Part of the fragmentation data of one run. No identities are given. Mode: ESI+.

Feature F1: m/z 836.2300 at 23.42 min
355.057: 8,
356.074: 8,
357.061: 14,
358.067: 6,
652.605: 5,
776.571: 100,
777.573: 49

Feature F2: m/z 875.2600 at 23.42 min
397.301: 6,
576.605: 6,
637.474: 6,
692.712: 5,
733.558: 11,
815.608: 100,
816.518: 75,
834.773: 21,
835.736: 28,
836.637: 12,
844.987: 7,
857.746: 5

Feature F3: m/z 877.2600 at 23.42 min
184.054: 100,
184.840: 17,
408.136: 9,
467.309: 9,
677.124: 13,
693.673: 11,
714.119: 11,
775.741: 9,
817.745: 39,
818.547: 12,
846.110: 13,
848.386: 31,
860.609: 16,
871.042: 9

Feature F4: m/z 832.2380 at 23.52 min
147.065: 9,
149.045: 29,
221.084: 46,
225.043: 16,
239.095: 13,
266.998: 12,
281.051: 48,
285.009: 18,
299.061: 30,
341.017: 23,
355.069: 100,
359.028: 15,
400.984: 12,
415.036: 22

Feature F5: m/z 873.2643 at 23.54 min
309.376: 41,
325.213: 13,
575.454: 10,
604.465: 23,
627.399: 11,
638.650: 9,
690.570: 11,
812.874: 32,
813.611: 100,
814.603: 97,
835.708: 15,
843.482: 42,
854.759: 58,
855.843: 19

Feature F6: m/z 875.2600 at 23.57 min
105.976: 5,
132.130: 5,
146.982: 14,
184.073: 100,
225.991: 5,
338.978: 6,
370.374: 6,
402.026: 5,
406.090: 5,
431.965: 5,
517.632: 6,
523.268: 6,
644.923: 6,
645.955: 6

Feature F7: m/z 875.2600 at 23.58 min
184.116: 13,
279.251: 7,
692.781: 9,
795.580: 6,
813.908: 4,
815.484: 100,
816.585: 67,
835.568: 10,
839.643: 6,
845.334: 8,
856.611: 10,
857.545: 12,
865.546: 4,
866.453: 4

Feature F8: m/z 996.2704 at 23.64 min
149.045: 8,
163.060: 5,
221.084: 9,
223.063: 5,
225.042: 6,
237.079: 100,
281.051: 13,
299.062: 8,
311.096: 6,
341.017: 10,
355.069: 12,
359.028: 7,
415.036: 6,
429.086: 5

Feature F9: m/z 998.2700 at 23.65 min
149.045: 6,
163.061: 5,
221.083: 8,
223.065: 7,
237.079: 100,
238.079: 22,
239.077: 18,
281.051: 9,
299.064: 8,
311.095: 7,
341.018: 7,
355.071: 9,
359.030: 7,
415.035: 6

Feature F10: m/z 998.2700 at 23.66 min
237.051: 100,
238.026: 28,
239.123: 22,
311.124: 18,
355.105: 11,
371.149: 16,
429.090: 10,
431.151: 20,
503.255: 11,
505.144: 14,
703.480: 10,
717.580: 11,
965.170: 24,
979.917: 16

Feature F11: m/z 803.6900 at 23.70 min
183.939: 100,
184.924: 18,
784.561: 20,
785.562: 10

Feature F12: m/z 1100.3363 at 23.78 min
236.991: 9,
829.004: 10,
1050.580: 33,
1051.202: 100

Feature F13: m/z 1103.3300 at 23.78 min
163.061: 5,
207.069: 5,
223.064: 8,
237.079: 100,
238.080: 35,
239.076: 21,
311.098: 5

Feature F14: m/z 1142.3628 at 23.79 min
498.523: 8,
619.433: 4,
726.640: 5,
735.246: 12,
764.667: 30,
809.466: 16,
823.602: 100,
858.463: 10,
981.567: 4,
1013.368: 15,
1052.710: 9,
1124.893: 11,
1125.886: 5

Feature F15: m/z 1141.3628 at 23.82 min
755.316: 43,
771.288: 91,
824.072: 39,
841.520: 73,
870.780: 37,
896.613: 62,
913.800: 45,
1063.124: 45,
1081.830: 50,
1095.074: 50,
1096.895: 49,
1105.437: 95,
1111.688: 100,
1123.820: 69

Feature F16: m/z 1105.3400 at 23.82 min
163.060: 6,
207.069: 5,
223.064: 7,
225.059: 4,
237.079: 100,
238.080: 48,
239.076: 46,
240.077: 14,
311.097: 4

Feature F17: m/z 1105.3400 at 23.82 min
1055.434: 22,
1056.233: 100

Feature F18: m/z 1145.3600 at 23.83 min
659.647: 40,
752.487: 34,
764.463: 13,
809.586: 26,
823.771: 31,
824.685: 100,
825.662: 19,
828.779: 38,
960.758: 16,
963.730: 13,
1067.888: 18,
1092.993: 20,
1102.714: 25,
1126.826: 35

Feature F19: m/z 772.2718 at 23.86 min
147.066: 14,
149.045: 48,
207.032: 23,
209.011: 4,
221.084: 100,
225.043: 56,
239.095: 31,
281.051: 42,
295.103: 19,
299.061: 26,
355.070: 9,
369.122: 8

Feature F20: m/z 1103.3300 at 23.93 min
163.060: 5,
207.069: 5,
223.065: 7,
237.079: 100,
238.080: 36,
239.076: 20,
240.077: 4,
311.099: 6

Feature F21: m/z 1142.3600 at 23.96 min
867.814: 30,
889.309: 36,
895.822: 35,
924.442: 46,
949.936: 29,
1056.628: 66,
1057.620: 71,
1060.672: 76,
1069.709: 31,
1082.061: 49,
1106.100: 43,
1123.976: 72,
1125.253: 100,
1136.250: 33

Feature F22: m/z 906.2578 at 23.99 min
147.065: 17,
149.045: 41,
221.084: 77,
225.043: 35,
239.095: 19,
281.051: 53,
285.009: 26,
299.061: 34,
341.017: 85,
355.069: 100,
359.028: 56,
400.984: 20,
415.037: 20,
429.088: 34

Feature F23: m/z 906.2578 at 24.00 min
267.090: 5,
281.053: 10,
341.047: 22,
355.072: 57,
358.972: 4,
429.053: 100,
503.111: 6

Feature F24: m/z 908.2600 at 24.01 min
149.045: 61,
221.084: 100,
225.043: 44,
239.095: 27,
281.051: 59,
285.009: 29,
299.061: 36,
341.017: 73,
342.018: 35,
343.015: 37,
355.069: 92,
356.070: 41,
357.067: 51,
359.028: 53

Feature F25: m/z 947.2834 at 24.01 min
574.598: 40,
643.175: 41,
661.577: 33,
671.340: 32,
742.611: 51,
783.650: 35,
818.674: 49,
826.793: 32,
905.488: 39,
911.175: 47,
911.873: 34,
915.437: 40,
928.858: 100,
929.759: 84

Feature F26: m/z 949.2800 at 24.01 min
432.404: 37,
471.086: 58,
549.341: 34,
631.577: 32,
654.439: 50,
676.781: 28,
772.741: 26,
848.725: 35,
864.799: 100,
866.512: 41,
888.864: 74,
890.539: 73,
919.055: 38,
931.014: 61

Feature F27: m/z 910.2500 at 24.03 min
149.045: 85,
221.084: 100,
223.080: 51,
225.042: 57,
281.051: 59,
283.048: 54,
341.018: 60,
342.017: 53,
343.015: 94,
355.070: 74,
356.070: 56,
357.067: 99,
359.030: 43,
361.026: 64

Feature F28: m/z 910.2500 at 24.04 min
341.008: 13,
341.952: 14,
342.904: 28,
354.968: 28,
355.997: 23,
357.000: 44,
357.971: 15,
358.962: 14,
428.974: 38,
430.016: 48,
431.014: 100,
432.001: 49,
432.984: 44,
892.960: 13

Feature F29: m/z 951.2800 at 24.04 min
478.391: 43,
548.401: 59,
687.510: 40,
703.565: 30,
737.230: 35,
767.616: 34,
835.636: 33,
842.120: 36,
865.967: 100,
866.837: 60,
891.335: 64,
892.443: 56,
932.672: 39,
933.735: 74

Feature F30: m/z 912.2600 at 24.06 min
149.045: 77,
151.041: 40,
221.084: 71,
223.080: 74,
283.048: 54,
341.017: 49,
343.015: 82,
344.015: 55,
345.015: 40,
356.070: 44,
357.067: 100,
358.067: 59,
359.065: 53,
361.025: 62

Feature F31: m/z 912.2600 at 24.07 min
343.034: 27,
344.073: 19,
345.019: 17,
356.049: 23,
357.065: 57,
358.086: 36,
359.059: 38,
429.060: 18,
430.085: 38,
431.063: 96,
432.067: 85,
433.085: 100,
434.075: 33,
435.068: 18

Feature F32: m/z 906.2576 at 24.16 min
149.045: 44,
184.073: 66,
221.084: 73,
225.043: 34,
239.095: 26,
281.051: 56,
285.010: 22,
299.062: 37,
341.018: 83,
355.070: 100,
359.028: 57,
400.985: 20,
415.037: 19,
429.088: 37

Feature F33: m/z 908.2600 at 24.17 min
149.045: 66,
221.084: 90,
225.043: 40,
281.051: 60,
285.009: 34,
299.061: 43,
341.017: 76,
342.017: 26,
343.015: 33,
355.069: 100,
356.070: 42,
357.068: 44,
359.028: 50,
361.025: 26

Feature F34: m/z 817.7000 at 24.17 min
183.943: 100,
184.972: 28,
185.967: 8,
799.594: 29

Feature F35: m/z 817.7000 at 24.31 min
183.995: 100,
184.998: 29,
186.065: 9,
799.573: 30

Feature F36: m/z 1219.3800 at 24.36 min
543.376: 25,
834.501: 58,
845.480: 24,
940.392: 53,
1087.763: 34,
1133.057: 21,
1134.815: 44,
1157.383: 41,
1159.028: 64,
1159.959: 25,
1164.875: 26,
1173.120: 25,
1176.287: 24,
1202.064: 100

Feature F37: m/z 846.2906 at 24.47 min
147.066: 15,
149.045: 47,
184.073: 26,
207.032: 22,
221.084: 100,
225.043: 59,
239.095: 29,
281.051: 40,
295.103: 21,
299.061: 26,
355.069: 11,
369.124: 6

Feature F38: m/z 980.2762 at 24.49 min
147.066: 25,
149.045: 69,
207.032: 19,
221.084: 87,
225.043: 49,
239.095: 26,
281.051: 100,
285.010: 31,
299.062: 63,
341.018: 98,
355.070: 82,
359.028: 62,
415.037: 46,
429.088: 23

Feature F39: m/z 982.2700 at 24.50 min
147.066: 30,
149.045: 79,
221.084: 100,
225.043: 56,
281.051: 96,
282.052: 29,
299.061: 62,
341.017: 78,
342.018: 31,
343.015: 33,
355.070: 68,
356.070: 29,
359.028: 51,
415.037: 28

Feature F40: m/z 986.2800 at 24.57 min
281.062: 56,
282.022: 47,
282.995: 71,
284.991: 31,
342.946: 33,
356.996: 58,
358.122: 35,
430.026: 32,
431.011: 100,
432.022: 84,
433.028: 75,
505.059: 62,
506.020: 64,
507.011: 66

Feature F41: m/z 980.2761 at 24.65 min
147.066: 21,
149.045: 70,
221.084: 87,
225.043: 51,
239.095: 25,
266.999: 19,
281.051: 100,
285.009: 24,
299.061: 70,
341.017: 100,
355.070: 78,
359.028: 71,
415.036: 48,
429.088: 24

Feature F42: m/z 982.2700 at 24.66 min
281.076: 100,
282.017: 25,
282.988: 37,
340.951: 32,
342.006: 21,
354.939: 51,
356.015: 23,
357.047: 38,
429.095: 97,
430.053: 63,
430.998: 82,
503.026: 67,
504.081: 30,
504.963: 72

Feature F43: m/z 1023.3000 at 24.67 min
674.458: 41,
759.624: 44,
790.005: 38,
833.306: 25,
835.305: 28,
851.736: 36,
853.680: 100,
935.759: 29,
938.724: 53,
960.896: 35,
961.827: 31,
962.938: 34,
979.982: 25,
1005.933: 99

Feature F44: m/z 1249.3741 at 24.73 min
128.876: 5,
163.061: 8,
223.063: 14,
225.040: 5,
237.079: 100,
238.080: 21,
239.077: 10,
311.099: 7,
465.453: 4,
583.489: 5,
678.619: 5,
897.720: 6,
931.625: 5,
1121.134: 5

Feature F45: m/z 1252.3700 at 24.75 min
981.224: 7,
1201.656: 8,
1202.609: 25,
1203.225: 100

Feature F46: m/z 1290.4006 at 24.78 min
336.377: 7,
557.442: 16,
717.618: 27,
723.000: 48,
889.910: 65,
1197.978: 61,
1205.202: 100,
1226.949: 19,
1272.727: 53

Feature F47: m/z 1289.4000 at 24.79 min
849.974: 13,
1009.731: 21,
1068.052: 18,
1115.057: 36,
1146.801: 16,
1171.893: 12,
1173.809: 23,
1203.755: 21,
1204.719: 19,
1237.905: 32,
1240.016: 19,
1243.258: 14,
1271.018: 100,
1271.887: 20

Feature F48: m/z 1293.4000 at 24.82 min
644.348: 75,
708.342: 52,
807.606: 62,
930.626: 66,
979.780: 58,
1001.622: 43,
1041.689: 97,
1093.951: 59,
1117.106: 42,
1222.447: 42,
1233.966: 100,
1241.835: 69,
1275.057: 45,
1275.972: 83

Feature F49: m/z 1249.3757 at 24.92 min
979.244: 5,
1199.808: 7,
1201.061: 100,
1231.976: 7

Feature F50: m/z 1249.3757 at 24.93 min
978.257: 8,
1198.911: 7,
1200.204: 100,
1230.980: 8,
1232.109: 5

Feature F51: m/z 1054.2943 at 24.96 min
147.066: 28,
149.045: 75,
221.084: 100,
225.043: 46,
281.051: 97,
282.051: 36,
285.009: 33,
299.061: 61,
341.018: 64,
342.018: 28,
355.070: 86,
356.070: 44,
359.028: 42,
415.036: 30

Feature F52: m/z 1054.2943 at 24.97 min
147.065: 21,
149.045: 62,
221.084: 87,
225.043: 48,
239.095: 25,
266.999: 22,
281.051: 90,
285.009: 35,
299.061: 55,
341.017: 65,
355.069: 100,
359.028: 43,
400.984: 23,
415.036: 36

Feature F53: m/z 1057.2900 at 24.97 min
149.045: 75,
221.084: 100,
225.042: 56,
281.051: 74,
282.052: 36,
283.048: 29,
285.009: 37,
299.061: 42,
341.017: 47,
342.018: 29,
355.069: 66,
356.070: 47,
357.067: 38,
359.028: 29

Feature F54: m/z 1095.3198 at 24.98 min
739.865: 57,
764.464: 47,
812.634: 42,
813.755: 44,
824.761: 40,
890.681: 100,
909.721: 74,
937.541: 99,
996.163: 37,
1034.132: 60,
1048.127: 99,
1076.965: 47,
1078.938: 99,
1079.888: 41

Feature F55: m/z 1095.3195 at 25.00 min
325.213: 21,
430.323: 29,
582.673: 21,
740.654: 30,
785.608: 24,
813.444: 28,
835.762: 58,
1006.587: 32,
1032.727: 34,
1051.871: 32,
1074.851: 48,
1075.829: 32,
1076.978: 51,
1077.891: 100

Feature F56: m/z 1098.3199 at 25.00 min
357.398: 37,
627.463: 76,
740.689: 28,
845.444: 24,
923.589: 28,
924.816: 30,
954.007: 44,
1011.009: 59,
1037.669: 44,
1038.933: 44,
1055.778: 30,
1077.616: 35,
1079.718: 28,
1080.893: 100

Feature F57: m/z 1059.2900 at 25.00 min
149.045: 91,
221.084: 100,
222.085: 47,
223.081: 39,
225.043: 58,
281.051: 71,
282.051: 47,
283.048: 61,
299.061: 45,
341.017: 40,
343.016: 49,
355.069: 53,
356.071: 49,
357.067: 67

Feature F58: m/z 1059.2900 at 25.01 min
281.018: 39,
282.025: 32,
283.050: 39,
355.051: 58,
356.038: 64,
357.037: 100,
358.054: 49,
359.014: 27,
429.016: 21,
430.085: 28,
431.086: 48,
432.054: 25,
505.100: 35,
506.156: 33

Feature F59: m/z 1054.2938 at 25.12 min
147.066: 22,
149.045: 62,
207.032: 20,
221.084: 91,
225.043: 44,
239.095: 25,
266.999: 22,
281.051: 90,
285.009: 30,
299.062: 58,
341.018: 58,
355.070: 100,
359.029: 40,
415.037: 33

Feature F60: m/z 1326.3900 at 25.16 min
1055.127: 6,
1276.248: 27,
1277.184: 100

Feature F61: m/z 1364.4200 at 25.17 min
536.367: 56,
677.344: 30,
906.692: 35,
1010.001: 30,
1069.549: 36,
1136.486: 32,
1150.130: 33,
1249.084: 29,
1301.912: 41,
1302.960: 55,
1304.969: 42,
1305.647: 50,
1346.090: 100,
1346.890: 89

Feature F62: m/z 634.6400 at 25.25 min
252.269: 10,
253.272: 12,
264.269: 74,
265.272: 100,
266.277: 29,
282.279: 16,
283.282: 23,
284.286: 7,
368.389: 10,
616.637: 20,
634.644: 5

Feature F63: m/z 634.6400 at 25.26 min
264.256: 32,
265.240: 39,
266.250: 24,
282.255: 4,
283.254: 4,
604.611: 13,
615.770: 22,
616.599: 100

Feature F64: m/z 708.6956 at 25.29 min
409.265: 18,
411.258: 27,
435.326: 19,
623.388: 10,
631.656: 9,
632.537: 94,
636.324: 12,
648.512: 22,
650.463: 87,
663.417: 13,
672.421: 15,
673.514: 19,
690.482: 100,
691.476: 44

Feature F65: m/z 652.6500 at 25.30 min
264.270: 6,
265.273: 5,
280.299: 6,
284.295: 8,
298.310: 23,
309.279: 8,
341.413: 4,
354.372: 10,
412.799: 5,
616.631: 7,
634.649: 100

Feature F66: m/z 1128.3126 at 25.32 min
149.045: 69,
221.084: 100,
225.043: 63,
239.095: 29,
266.999: 26,
281.051: 85,
282.051: 26,
285.010: 39,
299.061: 53,
341.017: 77,
342.018: 32,
355.070: 87,
356.070: 40,
359.028: 51

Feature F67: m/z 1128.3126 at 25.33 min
149.045: 65,
207.032: 25,
221.084: 96,
225.043: 64,
239.095: 24,
266.999: 31,
281.051: 98,
285.010: 43,
299.062: 62,
341.018: 100,
355.070: 99,
359.028: 59,
400.984: 27,
415.037: 26

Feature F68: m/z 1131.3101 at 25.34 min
149.045: 87,
221.084: 100,
225.043: 65,
281.051: 79,
282.052: 37,
285.009: 39,
299.062: 53,
341.018: 64,
342.018: 36,
343.016: 36,
355.070: 67,
356.070: 48,
357.068: 37,
359.029: 44

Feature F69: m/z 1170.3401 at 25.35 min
809.530: 16,
837.205: 13,
842.774: 12,
909.662: 12,
919.490: 37,
1013.873: 11,
1038.893: 11,
1090.978: 11,
1097.030: 18,
1109.192: 20,
1110.919: 22,
1134.867: 15,
1152.917: 100,
1153.800: 44

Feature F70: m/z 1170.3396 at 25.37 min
587.259: 15,
785.608: 24,
838.893: 14,
841.610: 14,
916.093: 12,
931.853: 8,
1039.008: 19,
1096.861: 31,
1110.549: 20,
1121.702: 10,
1149.039: 13,
1151.823: 10,
1152.913: 47,
1158.540: 100

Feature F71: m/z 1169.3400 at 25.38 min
644.607: 43,
651.646: 48,
681.404: 42,
701.707: 39,
742.642: 49,
1000.786: 47,
1052.108: 42,
1056.056: 58,
1081.273: 86,
1108.980: 31,
1123.676: 31,
1136.891: 33,
1150.981: 100,
1151.875: 73

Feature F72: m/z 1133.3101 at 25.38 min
149.045: 100,
221.084: 88,
222.085: 44,
223.081: 46,
225.043: 66,
281.051: 71,
282.051: 47,
283.048: 45,
299.061: 47,
341.017: 50,
343.015: 57,
355.069: 55,
356.070: 48,
357.067: 59

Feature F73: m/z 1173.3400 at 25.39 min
608.213: 60,
701.487: 100,
805.367: 66,
919.534: 37,
973.045: 65,
980.916: 27,
998.890: 40,
1009.128: 45,
1049.895: 33,
1112.951: 80,
1113.983: 75,
1143.793: 85,
1146.877: 99,
1154.800: 47

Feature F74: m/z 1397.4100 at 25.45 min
1125.231: 6,
1126.193: 13,
1347.644: 52,
1348.285: 100

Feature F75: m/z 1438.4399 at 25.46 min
580.751: 60,
826.193: 43,
859.364: 42,
890.443: 39,
905.754: 50,
1126.761: 48,
1188.373: 38,
1207.135: 68,
1239.520: 41,
1305.974: 56,
1321.698: 39,
1352.934: 46,
1378.172: 100,
1420.105: 97

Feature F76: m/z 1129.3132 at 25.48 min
149.045: 64,
221.084: 100,
225.043: 55,
239.094: 31,
281.050: 79,
283.047: 23,
285.008: 40,
299.062: 48,
341.019: 72,
342.018: 28,
355.070: 68,
356.069: 22,
359.029: 37,
415.036: 25

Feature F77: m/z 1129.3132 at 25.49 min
147.066: 25,
149.045: 71,
221.084: 100,
225.042: 53,
239.095: 30,
281.051: 83,
285.009: 49,
299.061: 52,
341.017: 85,
342.017: 41,
355.070: 85,
356.070: 45,
359.029: 50,
400.983: 25

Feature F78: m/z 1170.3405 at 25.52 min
472.829: 27,
785.543: 25,
835.889: 28,
841.590: 24,
907.328: 28,
919.834: 100,
926.719: 25,
1023.677: 25,
1051.728: 28,
1104.631: 51,
1111.012: 30,
1124.640: 55,
1152.642: 29,
1153.722: 28

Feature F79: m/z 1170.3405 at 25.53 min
847.901: 66,
851.883: 33,
942.882: 32,
981.975: 45,
1001.551: 36,
1003.805: 29,
1011.046: 30,
1085.760: 100,
1110.101: 59,
1111.944: 51,
1122.664: 71,
1152.024: 88,
1152.677: 48,
1153.844: 60

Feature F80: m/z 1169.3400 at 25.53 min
588.079: 42,
685.531: 27,
832.721: 29,
909.274: 25,
952.117: 32,
1037.003: 46,
1052.531: 41,
1066.985: 42,
1084.572: 59,
1107.001: 36,
1109.019: 38,
1120.933: 36,
1151.236: 100,
1151.913: 75

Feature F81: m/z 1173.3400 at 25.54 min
591.592: 63,
599.476: 51,
919.937: 79,
920.613: 100,
1055.892: 51,
1058.200: 87,
1070.930: 47,
1075.703: 63,
1113.118: 64,
1122.682: 76,
1126.609: 65,
1131.067: 78,
1154.785: 69,
1155.894: 74

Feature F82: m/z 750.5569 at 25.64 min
451.327: 44,
453.388: 100,
465.448: 19,
477.378: 39,
479.448: 26,
491.403: 35,
505.425: 14,
547.431: 12,
549.555: 22,
561.465: 35,
575.464: 49,
603.537: 12,
732.403: 11,
733.562: 21

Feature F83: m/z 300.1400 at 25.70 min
97.081: 11,
115.146: 20,
119.977: 10,
140.001: 12,
146.128: 19,
184.153: 10,
185.214: 43,
240.227: 49,
241.907: 13,
258.224: 14,
272.258: 21,
280.928: 19,
282.245: 44,
283.268: 100

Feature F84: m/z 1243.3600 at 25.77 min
395.220: 17,
844.605: 23,
891.698: 13,
898.764: 20,
922.831: 35,
923.672: 23,
1070.314: 14,
1110.570: 14,
1200.443: 21,
1207.653: 41,
1217.331: 15,
1224.861: 70,
1225.865: 100,
1226.947: 10

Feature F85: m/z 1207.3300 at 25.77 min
281.026: 36,
282.041: 34,
341.000: 42,
343.029: 34,
355.070: 78,
356.057: 58,
357.019: 64,
358.049: 35,
429.134: 51,
430.048: 79,
431.049: 100,
432.143: 57,
505.152: 47,
506.060: 45

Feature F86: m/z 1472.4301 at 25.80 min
1100.969: 5,
1200.315: 7,
1201.223: 9,
1422.066: 17,
1423.202: 100,
1455.010: 5

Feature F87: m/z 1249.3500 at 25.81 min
343.098: 52,
497.441: 72,
839.272: 59,
915.827: 63,
1058.530: 100,
1170.913: 72,
1174.816: 74,
1188.681: 81,
1213.118: 82,
1213.792: 77,
1219.068: 72,
1222.180: 95,
1230.596: 59,
1231.835: 92

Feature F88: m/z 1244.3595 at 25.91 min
512.099: 10,
897.029: 51,
897.745: 25,
935.928: 17,
1071.029: 24,
1101.724: 10,
1129.947: 11,
1189.645: 13,
1199.106: 14,
1199.907: 19,
1203.898: 11,
1214.690: 10,
1227.074: 100,
1227.857: 12

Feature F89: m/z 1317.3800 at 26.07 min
582.688: 18,
910.688: 18,
954.714: 29,
1011.111: 39,
1014.803: 18,
1186.020: 30,
1203.911: 35,
1224.981: 34,
1226.952: 15,
1230.123: 23,
1232.803: 19,
1264.916: 18,
1271.644: 21,
1299.288: 100

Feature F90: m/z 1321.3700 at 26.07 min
365.281: 35,
662.280: 39,
972.970: 82,
1105.092: 83,
1135.063: 69,
1149.258: 50,
1173.091: 95,
1198.010: 42,
1233.203: 40,
1261.224: 100,
1264.238: 31,
1274.844: 54,
1302.724: 59,
1303.987: 74

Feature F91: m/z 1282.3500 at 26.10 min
281.111: 33,
344.017: 38,
355.155: 47,
356.078: 52,
357.099: 100,
358.049: 55,
359.141: 42,
429.180: 35,
430.070: 74,
431.079: 65,
432.000: 46,
505.236: 43,
506.158: 32,
507.150: 32

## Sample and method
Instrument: LTQ Velos ETD
Study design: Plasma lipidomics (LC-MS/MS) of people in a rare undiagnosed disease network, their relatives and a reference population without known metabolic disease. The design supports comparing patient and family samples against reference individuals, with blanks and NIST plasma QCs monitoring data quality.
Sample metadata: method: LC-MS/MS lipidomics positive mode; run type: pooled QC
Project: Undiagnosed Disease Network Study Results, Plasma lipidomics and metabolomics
